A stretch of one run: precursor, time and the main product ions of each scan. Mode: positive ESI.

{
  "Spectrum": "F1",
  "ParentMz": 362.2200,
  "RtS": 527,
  "ions": [[99.0242, 16], [111.1018, 8], [113.0271, 9], [115.1007, 8], [123.1077, 8], [157.0928, 12], [302.2469, 10], [327.2090, 11], [344.3003, 39], [345.1954, 100]]
}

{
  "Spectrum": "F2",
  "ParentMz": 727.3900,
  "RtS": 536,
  "ions": [[309.2499, 24], [311.2932, 18], [337.1179, 19], [483.3097, 30], [597.3498, 68], [639.3941, 26], [651.6888, 21], [667.4515, 59], [669.4019, 26], [709.3867, 100]]
}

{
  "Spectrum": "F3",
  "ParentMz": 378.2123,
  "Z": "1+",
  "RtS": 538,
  "ions": [[99.0386, 47], [101.0833, 34], [113.0035, 46], [115.1041, 30], [123.0864, 36], [157.0490, 43], [248.1390, 41], [317.9867, 42], [360.3206, 100], [361.2391, 97]]
}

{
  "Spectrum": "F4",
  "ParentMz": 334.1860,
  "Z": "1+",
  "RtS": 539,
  "ions": [[97.1134, 50], [101.0658, 32], [113.0977, 33], [115.0634, 31], [157.0591, 27], [169.0160, 29], [171.1505, 28], [299.0822, 25], [316.2258, 90], [317.1533, 100]]
}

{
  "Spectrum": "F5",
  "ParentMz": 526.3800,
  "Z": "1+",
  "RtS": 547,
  "ions": [[184.0632, 30], [185.0734, 11], [506.5596, 4], [507.4374, 100], [508.3793, 75]]
}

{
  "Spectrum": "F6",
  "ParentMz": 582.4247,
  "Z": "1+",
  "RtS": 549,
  "ions": [[283.2446, 17], [524.3931, 100], [564.5046, 7], [565.4415, 86]]
}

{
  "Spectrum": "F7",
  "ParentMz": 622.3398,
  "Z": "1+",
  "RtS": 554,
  "ions": [[481.4809, 11], [503.3205, 10], [506.3314, 12], [561.5459, 9], [562.4007, 100], [563.2985, 21], [603.7565, 9], [604.4955, 42], [605.3868, 15], [613.3273, 7]]
}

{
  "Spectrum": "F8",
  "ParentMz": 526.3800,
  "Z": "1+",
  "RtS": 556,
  "ions": [[184.0795, 22], [185.0655, 8], [186.0640, 5], [506.4261, 4], [507.4257, 34], [508.4049, 100], [509.3452, 7]]
}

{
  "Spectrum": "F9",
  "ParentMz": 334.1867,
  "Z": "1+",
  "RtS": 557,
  "ions": [[99.1236, 15], [101.0688, 23], [113.0639, 25], [149.1806, 20], [157.1840, 21], [171.1547, 25], [215.1977, 29], [274.2800, 13], [316.1834, 54], [317.1436, 100]]
}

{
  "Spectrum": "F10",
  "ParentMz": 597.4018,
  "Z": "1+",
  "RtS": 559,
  "ions": [[219.1792, 100], [524.2863, 5], [579.6460, 11], [580.3849, 17]]
}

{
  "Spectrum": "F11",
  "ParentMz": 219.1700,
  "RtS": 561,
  "ions": [[121.1332, 11], [123.0308, 11], [159.1815, 61], [161.1092, 29], [173.2122, 21], [175.1883, 19], [177.1168, 47], [178.0471, 10], [191.1298, 26], [201.1557, 100]]
}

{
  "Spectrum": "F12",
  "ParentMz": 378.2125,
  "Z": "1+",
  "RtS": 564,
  "ions": [[97.0979, 29], [99.0517, 39], [113.0864, 29], [115.1313, 24], [123.0118, 22], [157.1532, 38], [318.0293, 21], [359.3557, 21], [360.3607, 100], [361.1834, 66]]
}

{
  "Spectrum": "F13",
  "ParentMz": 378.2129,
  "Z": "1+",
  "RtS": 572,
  "ions": [[99.0256, 55], [111.1112, 30], [112.9945, 18], [123.1035, 25], [141.1598, 16], [157.0186, 32], [248.2265, 23], [318.2389, 18], [360.1371, 100], [361.1143, 95]]
}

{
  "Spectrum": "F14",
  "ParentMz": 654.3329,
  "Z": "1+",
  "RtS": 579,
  "ions": [[329.0974, 11], [330.1000, 7], [373.1885, 5], [409.0663, 9], [410.0653, 8], [541.1579, 12], [542.1614, 49], [597.2198, 13], [598.2247, 100], [637.3074, 36]]
}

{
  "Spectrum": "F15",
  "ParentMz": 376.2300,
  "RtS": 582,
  "ions": [[99.0592, 36], [115.1274, 7], [157.0162, 50], [169.0930, 8], [299.2184, 8], [300.9965, 7], [341.1370, 45], [357.3483, 7], [358.3270, 31], [359.1949, 100]]
}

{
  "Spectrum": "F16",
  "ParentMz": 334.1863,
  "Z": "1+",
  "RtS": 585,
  "ions": [[101.1034, 22], [113.0906, 14], [115.0377, 16], [157.0796, 17], [169.1204, 16], [171.0909, 20], [215.1958, 13], [299.1589, 19], [316.2198, 45], [317.2400, 100]]
}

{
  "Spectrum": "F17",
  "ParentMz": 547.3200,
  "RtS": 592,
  "ions": [[417.2403, 24], [459.3263, 15], [487.3172, 34], [489.4339, 12], [503.4014, 13], [511.2427, 9], [512.4468, 12], [528.6226, 31], [529.4678, 100], [530.3736, 34]]
}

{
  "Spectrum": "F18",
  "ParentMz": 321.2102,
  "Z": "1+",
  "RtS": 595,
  "ions": [[123.1672, 6], [233.1329, 19], [261.1142, 22], [263.1820, 13], [275.1955, 12], [277.1151, 7], [279.1940, 11], [285.3078, 13], [303.1728, 100], [304.1259, 13]]
}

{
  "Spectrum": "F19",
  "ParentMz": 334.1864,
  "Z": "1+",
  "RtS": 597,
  "ions": [[101.1357, 18], [113.1075, 13], [149.1208, 17], [157.1094, 17], [169.1187, 23], [171.1218, 26], [215.0905, 13], [299.2421, 17], [316.2046, 50], [317.2110, 100]]
}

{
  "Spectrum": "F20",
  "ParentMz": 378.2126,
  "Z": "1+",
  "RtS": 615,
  "ions": [[97.1143, 19], [99.0417, 44], [111.1310, 20], [113.1265, 18], [115.1157, 25], [123.1243, 18], [157.0081, 41], [248.0702, 23], [360.3083, 67], [361.2589, 100]]
}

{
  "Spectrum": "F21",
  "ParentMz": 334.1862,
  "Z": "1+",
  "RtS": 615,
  "ions": [[97.1176, 24], [99.0175, 21], [101.1306, 41], [115.0531, 28], [169.0922, 23], [171.1560, 17], [215.1458, 20], [299.2175, 25], [316.3306, 79], [317.1232, 100]]
}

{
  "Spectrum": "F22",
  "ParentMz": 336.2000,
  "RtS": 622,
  "ions": [[101.1396, 11], [111.1216, 8], [115.0653, 11], [123.1486, 9], [273.3036, 8], [276.1309, 12], [277.2010, 8], [301.2115, 27], [318.1905, 100], [319.2995, 68]]
}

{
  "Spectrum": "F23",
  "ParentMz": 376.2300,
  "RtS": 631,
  "ions": [[97.0801, 9], [99.0754, 31], [113.0087, 8], [123.0956, 9], [157.0306, 48], [299.1250, 7], [316.1794, 8], [341.1884, 33], [358.2643, 23], [359.1727, 100]]
}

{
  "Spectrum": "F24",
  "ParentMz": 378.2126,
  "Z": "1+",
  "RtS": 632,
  "ions": [[97.1050, 32], [113.1437, 23], [115.1189, 25], [123.0908, 24], [157.0969, 37], [248.1114, 25], [318.2377, 25], [343.1887, 24], [360.3309, 76], [361.2170, 100]]
}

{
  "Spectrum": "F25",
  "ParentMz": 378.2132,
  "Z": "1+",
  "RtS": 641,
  "ions": [[99.0213, 51], [111.0725, 23], [113.0695, 28], [115.0797, 38], [141.1112, 22], [157.0804, 37], [248.1791, 34], [343.2319, 24], [360.3129, 100], [361.2612, 84]]
}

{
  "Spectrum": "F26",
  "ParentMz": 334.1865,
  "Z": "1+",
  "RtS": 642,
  "ions": [[97.0643, 27], [101.0649, 23], [113.1276, 21], [149.1510, 19], [157.0679, 20], [167.0564, 20], [169.1381, 22], [171.1296, 21], [316.2204, 52], [317.2067, 100]]
}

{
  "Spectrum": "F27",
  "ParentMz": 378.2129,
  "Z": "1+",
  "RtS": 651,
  "ions": [[97.0441, 30], [99.0666, 61], [111.1141, 29], [113.0666, 31], [115.1136, 54], [157.0941, 51], [248.1555, 41], [343.2876, 29], [360.2992, 88], [361.2878, 100]]
}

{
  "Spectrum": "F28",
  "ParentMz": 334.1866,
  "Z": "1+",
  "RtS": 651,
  "ions": [[99.0703, 16], [101.0275, 25], [109.0929, 17], [113.1384, 27], [149.1773, 17], [157.0937, 25], [171.0891, 22], [215.1494, 14], [316.1929, 68], [317.2424, 100]]
}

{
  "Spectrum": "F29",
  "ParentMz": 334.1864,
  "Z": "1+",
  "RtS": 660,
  "ions": [[99.1296, 22], [109.1436, 16], [113.0178, 22], [115.1499, 21], [167.1578, 16], [171.0945, 27], [215.1917, 22], [299.2670, 19], [316.1861, 41], [317.1339, 100]]
}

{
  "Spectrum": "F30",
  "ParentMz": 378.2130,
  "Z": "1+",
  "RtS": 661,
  "ions": [[97.1346, 48], [99.0222, 49], [113.0006, 30], [115.0635, 48], [123.1529, 25], [157.0953, 48], [248.1715, 37], [343.1783, 45], [360.2563, 100], [361.2487, 99]]
}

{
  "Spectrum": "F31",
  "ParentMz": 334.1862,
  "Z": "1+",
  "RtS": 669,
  "ions": [[97.1096, 21], [101.1061, 30], [115.1130, 17], [167.1403, 23], [169.0769, 17], [171.1667, 27], [215.1284, 21], [316.2713, 74], [317.2186, 85], [334.1895, 100]]
}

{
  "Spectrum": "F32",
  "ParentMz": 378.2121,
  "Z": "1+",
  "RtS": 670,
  "ions": [[99.1322, 45], [101.0626, 18], [113.0947, 23], [115.0794, 31], [123.1599, 20], [141.0206, 32], [157.0813, 37], [247.9941, 23], [360.1255, 100], [361.2586, 88]]
}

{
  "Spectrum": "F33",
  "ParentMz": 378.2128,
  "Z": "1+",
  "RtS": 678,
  "ions": [[99.0173, 49], [113.1084, 29], [115.0434, 22], [123.1415, 22], [157.0130, 33], [248.1835, 22], [318.1033, 22], [343.2030, 25], [360.1462, 100], [361.2604, 91]]
}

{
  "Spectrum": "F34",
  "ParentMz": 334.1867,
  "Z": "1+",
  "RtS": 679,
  "ions": [[97.0184, 27], [99.0648, 14], [113.0174, 16], [157.1361, 15], [169.0862, 26], [171.0040, 19], [215.0493, 14], [299.2088, 14], [316.1949, 36], [317.1164, 100]]
}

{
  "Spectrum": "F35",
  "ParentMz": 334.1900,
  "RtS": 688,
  "ions": [[97.0648, 26], [99.0430, 14], [115.1461, 24], [157.1220, 16], [169.1522, 14], [171.0989, 19], [215.0844, 18], [299.2182, 23], [316.0951, 55], [317.1331, 100]]
}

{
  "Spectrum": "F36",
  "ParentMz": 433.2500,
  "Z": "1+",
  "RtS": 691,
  "ions": [[313.2714, 12], [345.1984, 9], [373.1791, 16], [375.2893, 11], [389.1671, 10], [397.2253, 16], [398.1742, 10], [414.6636, 14], [415.3470, 100], [416.2630, 76]]
}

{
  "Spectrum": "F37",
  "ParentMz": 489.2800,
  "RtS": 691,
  "ions": [[123.0417, 8], [204.9812, 29], [222.9916, 24], [255.1208, 6], [265.0019, 6], [291.1262, 6], [317.1065, 85], [335.1170, 100], [353.1304, 7], [377.1269, 8]]
}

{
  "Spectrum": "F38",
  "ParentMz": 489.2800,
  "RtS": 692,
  "ions": [[317.0952, 77], [335.1824, 20], [377.0946, 100], [401.2783, 13], [429.2358, 23], [431.1157, 15], [454.2449, 14], [471.4001, 93], [472.2840, 43], [480.8332, 23]]
}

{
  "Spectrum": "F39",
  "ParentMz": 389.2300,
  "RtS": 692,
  "ions": [[149.0265, 15], [167.0427, 13], [279.2176, 28], [301.2199, 12], [329.0576, 23], [331.1512, 12], [333.2593, 18], [353.3320, 13], [371.3175, 100], [372.2961, 84]]
}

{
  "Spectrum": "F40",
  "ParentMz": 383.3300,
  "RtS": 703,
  "ions": [[123.0159, 12], [137.1082, 12], [251.1386, 14], [253.1035, 28], [269.0987, 12], [295.1591, 25], [323.2125, 68], [337.2654, 12], [347.1805, 13], [365.2461, 100]]
}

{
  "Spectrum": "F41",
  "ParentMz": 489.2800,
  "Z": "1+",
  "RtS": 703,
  "ions": [[104.9923, 7], [123.0421, 5], [204.9813, 43], [222.9917, 36], [265.0014, 6], [291.1273, 11], [317.1065, 87], [330.2468, 8], [335.1169, 100], [353.1277, 9]]
}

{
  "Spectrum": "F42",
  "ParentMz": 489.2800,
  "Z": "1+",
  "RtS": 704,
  "ions": [[317.1110, 85], [335.1339, 21], [377.1319, 100], [401.2667, 16], [429.2798, 14], [431.2011, 9], [453.3972, 11], [471.3900, 77], [472.2730, 31], [480.8492, 36]]
}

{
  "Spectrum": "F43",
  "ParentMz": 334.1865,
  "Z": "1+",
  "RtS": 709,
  "ions": [[97.0607, 30], [99.0478, 27], [113.1265, 24], [149.0795, 16], [157.0806, 20], [169.1541, 24], [171.0686, 24], [299.1281, 26], [316.2417, 60], [317.2296, 100]]
}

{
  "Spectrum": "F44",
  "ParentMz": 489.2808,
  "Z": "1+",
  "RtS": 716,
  "ions": [[123.0420, 6], [133.0856, 5], [204.9812, 41], [222.9917, 36], [291.1272, 11], [317.1064, 80], [335.1169, 100], [353.1278, 7], [377.1262, 5], [471.4251, 6]]
}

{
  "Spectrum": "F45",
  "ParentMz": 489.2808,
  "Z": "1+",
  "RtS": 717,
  "ions": [[317.1258, 75], [335.1800, 19], [377.1621, 100], [401.3450, 17], [429.3391, 19], [431.2477, 15], [453.3384, 14], [471.3446, 86], [472.2944, 47], [480.8886, 48]]
}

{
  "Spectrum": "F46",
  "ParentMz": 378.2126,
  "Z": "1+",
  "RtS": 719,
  "ions": [[99.0269, 40], [113.0417, 23], [115.0959, 31], [141.1475, 20], [157.1853, 40], [248.1265, 27], [318.1419, 26], [359.4376, 22], [360.3602, 100], [361.2011, 72]]
}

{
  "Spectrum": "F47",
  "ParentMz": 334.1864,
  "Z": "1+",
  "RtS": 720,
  "ions": [[101.0571, 25], [112.9877, 21], [115.0405, 29], [167.0664, 22], [169.1626, 26], [171.1098, 26], [215.1907, 22], [299.2417, 24], [316.1796, 65], [317.1832, 100]]
}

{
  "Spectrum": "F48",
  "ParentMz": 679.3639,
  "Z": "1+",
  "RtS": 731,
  "ions": [[251.2039, 74], [351.2176, 51], [365.2752, 74], [461.2899, 49], [509.2677, 48], [591.8704, 100], [619.4547, 50], [623.5142, 49], [644.3685, 71], [662.4081, 99]]
}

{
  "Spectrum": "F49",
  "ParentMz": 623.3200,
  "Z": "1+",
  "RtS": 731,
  "ions": [[147.1173, 8], [148.1206, 4], [244.9980, 8], [295.1099, 4], [377.0923, 8], [378.0959, 7], [433.1552, 47], [434.1584, 70], [435.1611, 12], [623.3181, 100]]
}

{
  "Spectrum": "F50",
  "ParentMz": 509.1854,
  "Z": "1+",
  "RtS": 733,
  "ions": [[223.0439, 12], [279.1131, 9], [397.0413, 4], [453.1402, 100]]
}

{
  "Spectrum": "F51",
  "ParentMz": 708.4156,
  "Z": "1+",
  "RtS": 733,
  "ions": [[325.2540, 6], [390.2035, 6], [578.3965, 10], [621.4346, 100], [622.4633, 12], [650.8246, 6], [672.8441, 8], [673.5446, 10], [690.1542, 6], [691.5588, 17]]
}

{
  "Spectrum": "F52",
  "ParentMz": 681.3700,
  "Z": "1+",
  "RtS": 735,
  "ions": [[262.3088, 16], [263.1353, 8], [437.0787, 12], [551.2962, 9], [621.3680, 54], [622.3263, 100], [625.1725, 8], [639.4480, 21], [663.5912, 11], [673.0673, 14]]
}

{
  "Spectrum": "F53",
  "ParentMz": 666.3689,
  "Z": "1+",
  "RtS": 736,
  "ions": [[271.2061, 6], [279.1150, 8], [335.1778, 10], [433.1549, 6], [453.1240, 8], [509.1863, 40], [565.2490, 14], [621.3112, 100]]
}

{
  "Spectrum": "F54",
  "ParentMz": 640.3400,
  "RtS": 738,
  "ions": [[283.3365, 12], [388.2462, 4], [433.2054, 8], [434.1754, 12], [580.5549, 4], [583.3275, 5], [584.3678, 26], [622.6262, 15], [623.4597, 100]]
}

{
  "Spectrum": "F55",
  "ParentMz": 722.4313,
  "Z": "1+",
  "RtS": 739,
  "ions": [[435.1044, 6], [480.4384, 6], [592.4380, 8], [661.6654, 8], [662.4252, 11], [663.4822, 7], [687.4249, 7], [704.7125, 14], [705.5723, 45], [722.4382, 100]]
}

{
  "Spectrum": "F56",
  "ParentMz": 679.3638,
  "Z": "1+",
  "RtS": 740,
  "ions": [[265.0852, 34], [404.9211, 31], [465.1901, 37], [549.2546, 31], [591.3130, 38], [592.9576, 34], [621.6260, 30], [644.2726, 41], [661.5212, 100], [662.5558, 63]]
}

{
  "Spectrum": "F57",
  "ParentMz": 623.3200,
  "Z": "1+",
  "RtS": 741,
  "ions": [[272.2203, 7], [335.1674, 6], [336.1922, 8], [433.1851, 8], [434.1538, 13], [510.2072, 15], [511.2157, 20], [566.3179, 30], [567.2798, 73], [623.3209, 100]]
}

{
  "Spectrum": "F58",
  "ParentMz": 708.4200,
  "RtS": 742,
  "ions": [[452.3941, 18], [508.1337, 17], [577.4891, 36], [621.4663, 40], [648.4543, 30], [673.5233, 51], [678.4410, 17], [689.4504, 37], [690.4549, 65], [691.3990, 100]]
}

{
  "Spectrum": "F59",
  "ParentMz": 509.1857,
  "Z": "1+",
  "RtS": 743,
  "ions": [[223.0107, 12], [279.0905, 8], [397.0237, 5], [453.1156, 100]]
}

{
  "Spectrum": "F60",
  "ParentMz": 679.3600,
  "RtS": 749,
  "ions": [[421.2547, 11], [491.3022, 15], [549.2800, 35], [565.3247, 12], [591.3055, 20], [619.2268, 47], [620.9155, 13], [621.5165, 18], [661.3591, 100], [662.4867, 64]]
}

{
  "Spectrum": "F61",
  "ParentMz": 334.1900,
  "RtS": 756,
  "ions": [[97.0516, 30], [99.0725, 26], [101.0745, 28], [157.0695, 18], [167.1283, 21], [171.1905, 22], [215.1818, 25], [273.9929, 18], [316.1814, 58], [317.1419, 100]]
}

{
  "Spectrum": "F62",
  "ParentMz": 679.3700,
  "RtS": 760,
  "ions": [[435.3742, 17], [549.3327, 52], [579.3940, 17], [591.4464, 20], [619.3907, 31], [621.3682, 21], [635.2020, 16], [644.2219, 16], [661.4495, 100], [662.4304, 96]]
}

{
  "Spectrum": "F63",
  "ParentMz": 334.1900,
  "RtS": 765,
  "ions": [[99.1078, 20], [101.0999, 33], [113.0539, 21], [115.1531, 22], [157.0824, 25], [169.1363, 17], [171.1544, 18], [274.2849, 17], [316.2341, 74], [317.1265, 100]]
}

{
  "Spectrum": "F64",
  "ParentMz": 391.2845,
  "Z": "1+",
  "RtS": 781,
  "ions": [[113.0358, 41], [148.9972, 90], [149.9834, 47], [167.0107, 20], [262.1534, 20], [279.1125, 59], [280.1415, 85], [374.3051, 42], [375.2976, 49], [391.2822, 100]]
}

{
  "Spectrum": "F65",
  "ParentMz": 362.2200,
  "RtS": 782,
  "ions": [[97.0934, 12], [101.0075, 10], [113.0698, 11], [123.0950, 12], [132.1644, 8], [157.1180, 11], [232.1547, 9], [327.1385, 9], [344.2882, 32], [345.1520, 100]]
}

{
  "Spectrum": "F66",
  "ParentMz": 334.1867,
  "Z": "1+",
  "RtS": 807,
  "ions": [[97.1077, 21], [99.0759, 14], [101.0795, 28], [149.1061, 13], [169.0587, 18], [171.1447, 18], [215.1949, 21], [299.1612, 17], [316.2296, 52], [317.2211, 100]]
}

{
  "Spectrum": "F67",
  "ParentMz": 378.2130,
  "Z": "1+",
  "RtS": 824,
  "ions": [[99.0728, 38], [115.0127, 25], [123.0704, 27], [157.0664, 33], [248.1841, 25], [318.0892, 28], [343.2038, 24], [360.2834, 68], [361.1885, 66], [378.2156, 100]]
}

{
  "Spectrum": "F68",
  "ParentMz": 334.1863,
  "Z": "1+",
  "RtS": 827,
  "ions": [[97.0944, 29], [101.1184, 25], [149.0934, 21], [169.0933, 24], [171.1171, 27], [215.1329, 27], [274.2231, 23], [299.0654, 18], [316.2694, 53], [317.2404, 100]]
}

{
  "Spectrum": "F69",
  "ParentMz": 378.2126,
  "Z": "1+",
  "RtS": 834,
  "ions": [[99.1348, 57], [111.1074, 28], [113.0375, 40], [115.1251, 29], [123.1416, 32], [141.0609, 32], [157.0952, 47], [318.2306, 31], [360.2660, 98], [361.2085, 100]]
}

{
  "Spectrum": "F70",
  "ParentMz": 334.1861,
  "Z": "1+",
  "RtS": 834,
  "ions": [[97.1313, 26], [99.0866, 17], [115.0836, 18], [157.0410, 26], [167.0850, 18], [169.1418, 21], [171.1272, 22], [215.1223, 14], [316.2578, 53], [317.1644, 100]]
}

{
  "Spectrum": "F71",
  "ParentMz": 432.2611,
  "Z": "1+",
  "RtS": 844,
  "ions": [[85.1055, 27], [141.1224, 54], [275.1178, 51], [289.1860, 45], [293.2168, 36], [307.2692, 24], [313.3785, 13], [373.1515, 21], [415.3496, 100], [416.2529, 93]]
}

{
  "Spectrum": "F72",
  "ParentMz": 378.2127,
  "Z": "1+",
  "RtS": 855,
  "ions": [[96.0824, 22], [99.0481, 4], [114.0653, 100], [157.1192, 4], [360.2232, 10], [361.1223, 7]]
}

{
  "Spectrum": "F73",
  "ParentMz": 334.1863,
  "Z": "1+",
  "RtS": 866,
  "ions": [[97.1295, 21], [101.0676, 19], [113.0536, 21], [157.0499, 16], [171.1586, 23], [215.1866, 33], [274.1916, 19], [299.2422, 18], [316.2244, 71], [317.2526, 100]]
}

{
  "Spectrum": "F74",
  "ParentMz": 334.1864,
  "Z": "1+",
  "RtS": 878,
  "ions": [[97.0946, 21], [109.1284, 11], [113.0952, 15], [123.1090, 10], [168.9934, 16], [171.0828, 22], [274.1790, 11], [299.2719, 15], [316.2297, 54], [317.1768, 100]]
}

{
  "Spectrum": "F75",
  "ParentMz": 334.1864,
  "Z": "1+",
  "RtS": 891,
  "ions": [[97.0540, 30], [99.0712, 23], [157.1853, 19], [169.1350, 29], [171.0851, 35], [215.1299, 33], [274.1581, 20], [299.2677, 19], [316.1797, 67], [317.1813, 100]]
}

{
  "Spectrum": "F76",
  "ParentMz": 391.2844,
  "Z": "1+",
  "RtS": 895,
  "ions": [[71.0884, 18], [113.0838, 37], [114.1489, 17], [148.9852, 100], [149.9969, 47], [166.9825, 18], [279.1673, 43], [280.1456, 85], [374.2516, 30], [375.1902, 51]]
}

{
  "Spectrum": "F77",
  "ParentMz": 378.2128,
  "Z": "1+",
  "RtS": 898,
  "ions": [[99.1119, 57], [101.0277, 27], [113.0944, 28], [115.1394, 34], [123.0796, 27], [157.0751, 32], [248.2658, 39], [318.2751, 26], [360.2536, 94], [361.2020, 100]]
}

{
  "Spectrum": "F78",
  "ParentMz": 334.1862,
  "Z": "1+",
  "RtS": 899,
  "ions": [[97.1176, 26], [101.0934, 29], [113.0437, 20], [115.1410, 20], [169.0354, 19], [171.0513, 23], [215.1048, 25], [299.2118, 19], [316.1913, 70], [317.1617, 100]]
}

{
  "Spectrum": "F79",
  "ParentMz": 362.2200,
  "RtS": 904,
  "ions": [[97.0940, 15], [99.0497, 21], [111.1290, 8], [112.9857, 16], [157.1012, 11], [243.2583, 10], [302.2098, 9], [327.2301, 14], [344.4273, 31], [345.1735, 100]]
}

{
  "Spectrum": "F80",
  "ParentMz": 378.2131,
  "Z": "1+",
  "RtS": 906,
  "ions": [[97.1315, 28], [99.0348, 41], [113.0642, 28], [115.0802, 41], [141.0734, 24], [156.9999, 40], [248.2294, 23], [343.2388, 23], [360.3040, 100], [361.2531, 77]]
}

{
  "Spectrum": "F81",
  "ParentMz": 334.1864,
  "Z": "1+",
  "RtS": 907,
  "ions": [[97.0493, 25], [115.1332, 20], [157.1750, 19], [167.0239, 21], [169.0660, 20], [171.0767, 18], [215.1311, 31], [299.2225, 27], [316.2117, 67], [317.1313, 100]]
}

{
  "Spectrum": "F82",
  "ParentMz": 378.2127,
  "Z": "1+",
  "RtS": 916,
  "ions": [[97.0470, 35], [99.1138, 44], [101.1044, 24], [113.1105, 31], [115.1526, 39], [156.9849, 36], [248.1461, 26], [343.2095, 23], [360.2852, 93], [361.2469, 100]]
}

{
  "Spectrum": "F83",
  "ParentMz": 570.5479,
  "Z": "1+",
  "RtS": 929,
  "ions": [[135.0582, 7], [149.1311, 5], [225.1778, 43], [254.2770, 18], [271.3179, 6], [272.2788, 100], [328.3221, 17], [496.5138, 12], [552.6467, 7], [553.4156, 30]]
}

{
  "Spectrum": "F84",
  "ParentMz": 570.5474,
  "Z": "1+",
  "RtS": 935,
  "ions": [[135.1320, 8], [207.2347, 5], [225.2068, 46], [254.2853, 17], [271.3326, 5], [272.2857, 100], [328.3444, 19], [496.5656, 14], [552.2943, 6], [553.4124, 36]]
}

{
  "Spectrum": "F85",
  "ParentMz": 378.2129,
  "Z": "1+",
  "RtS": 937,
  "ions": [[99.0633, 62], [113.0953, 35], [115.0742, 39], [123.1346, 32], [157.1335, 32], [248.1408, 39], [318.0562, 32], [343.2172, 30], [360.2639, 89], [361.2504, 100]]
}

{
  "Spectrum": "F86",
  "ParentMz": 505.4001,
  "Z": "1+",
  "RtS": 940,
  "ions": [[417.2799, 6], [445.2501, 14], [447.3272, 10], [461.3399, 6], [469.3618, 4], [470.3970, 5], [487.3626, 51], [488.3555, 19], [496.9821, 7], [505.3933, 100]]
}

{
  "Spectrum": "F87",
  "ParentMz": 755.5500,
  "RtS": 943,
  "ions": [[184.0737, 89], [185.0772, 11], [272.2970, 5], [570.5479, 100]]
}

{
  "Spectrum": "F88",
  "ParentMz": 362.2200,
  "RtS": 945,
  "ions": [[99.0721, 16], [113.1420, 12], [115.0290, 9], [123.0940, 9], [132.0961, 8], [157.0753, 14], [302.0480, 11], [327.2032, 13], [344.3417, 39], [345.1855, 100]]
}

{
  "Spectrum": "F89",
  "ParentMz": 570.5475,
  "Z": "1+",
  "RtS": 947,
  "ions": [[123.1031, 5], [135.1181, 8], [149.0962, 5], [225.1882, 45], [254.2726, 20], [272.2951, 100], [328.3496, 18], [496.5175, 13], [514.2995, 23], [553.4164, 12]]
}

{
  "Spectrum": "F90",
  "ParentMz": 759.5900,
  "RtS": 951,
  "ions": [[184.0736, 100], [185.0771, 13], [281.0532, 12], [299.0611, 12], [342.0206, 10], [416.0358, 15], [502.3317, 10], [524.3122, 12], [699.4582, 10], [700.4661, 13]]
}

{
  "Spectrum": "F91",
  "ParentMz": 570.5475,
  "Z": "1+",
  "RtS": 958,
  "ions": [[123.1148, 4], [135.0977, 7], [149.1390, 5], [225.2269, 46], [254.3006, 18], [271.2941, 9], [272.3247, 100], [328.3961, 17], [496.5886, 13], [553.5342, 6]]
}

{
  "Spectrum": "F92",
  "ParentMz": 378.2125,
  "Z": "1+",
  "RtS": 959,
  "ions": [[97.0625, 35], [99.0286, 53], [101.0515, 26], [113.0283, 46], [115.1051, 24], [157.0901, 43], [318.2457, 26], [349.2866, 33], [360.3591, 100], [361.2381, 89]]
}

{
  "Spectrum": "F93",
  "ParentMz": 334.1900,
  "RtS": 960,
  "ions": [[97.0461, 36], [101.1331, 39], [115.1110, 22], [156.9585, 20], [169.1891, 29], [171.1330, 28], [215.2038, 42], [299.0899, 19], [316.2333, 72], [317.2113, 100]]
}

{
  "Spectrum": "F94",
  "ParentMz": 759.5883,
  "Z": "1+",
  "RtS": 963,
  "ions": [[123.0419, 12], [149.0455, 17], [184.0738, 100], [185.0785, 11], [281.0519, 17], [299.0616, 14], [341.0191, 9], [359.0326, 9], [416.0382, 9], [639.4480, 8]]
}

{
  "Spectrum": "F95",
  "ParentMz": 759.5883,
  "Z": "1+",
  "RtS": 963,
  "ions": [[281.1001, 56], [503.1057, 39], [504.0805, 85], [629.4429, 70], [635.5134, 56], [699.5529, 66], [700.5521, 63], [701.4840, 64], [741.5272, 100], [742.5116, 71]]
}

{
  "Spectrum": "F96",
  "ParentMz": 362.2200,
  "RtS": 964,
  "ions": [[99.0582, 14], [101.1027, 8], [111.1269, 8], [113.0174, 14], [115.1001, 7], [157.0566, 16], [302.2726, 8], [327.2844, 10], [344.1311, 28], [345.1271, 100]]
}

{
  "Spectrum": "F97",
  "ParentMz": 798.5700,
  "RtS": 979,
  "ions": [[184.0679, 100], [503.2492, 5], [613.6362, 9], [740.5501, 6], [781.5621, 4]]
}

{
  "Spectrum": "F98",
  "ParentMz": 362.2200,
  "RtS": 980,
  "ions": [[99.0418, 18], [113.0856, 13], [157.1058, 11], [243.0755, 16], [302.1680, 11], [327.2168, 11], [344.2950, 32], [345.1688, 100], [353.2112, 75], [353.8288, 54]]
}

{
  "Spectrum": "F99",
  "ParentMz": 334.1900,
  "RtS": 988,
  "ions": [[97.1264, 23], [101.0427, 17], [113.1055, 20], [115.0982, 21], [157.0446, 19], [171.0605, 21], [215.0793, 33], [299.1243, 21], [316.2374, 54], [317.1860, 100]]
}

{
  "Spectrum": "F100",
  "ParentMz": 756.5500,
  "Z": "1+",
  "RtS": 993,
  "ions": [[184.0463, 100], [185.0276, 24], [186.0648, 5]]
}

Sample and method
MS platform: LTQ Velos ETD
Run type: pooled QC
Method: LC-MS/MS lipidomics, positive mode
Study: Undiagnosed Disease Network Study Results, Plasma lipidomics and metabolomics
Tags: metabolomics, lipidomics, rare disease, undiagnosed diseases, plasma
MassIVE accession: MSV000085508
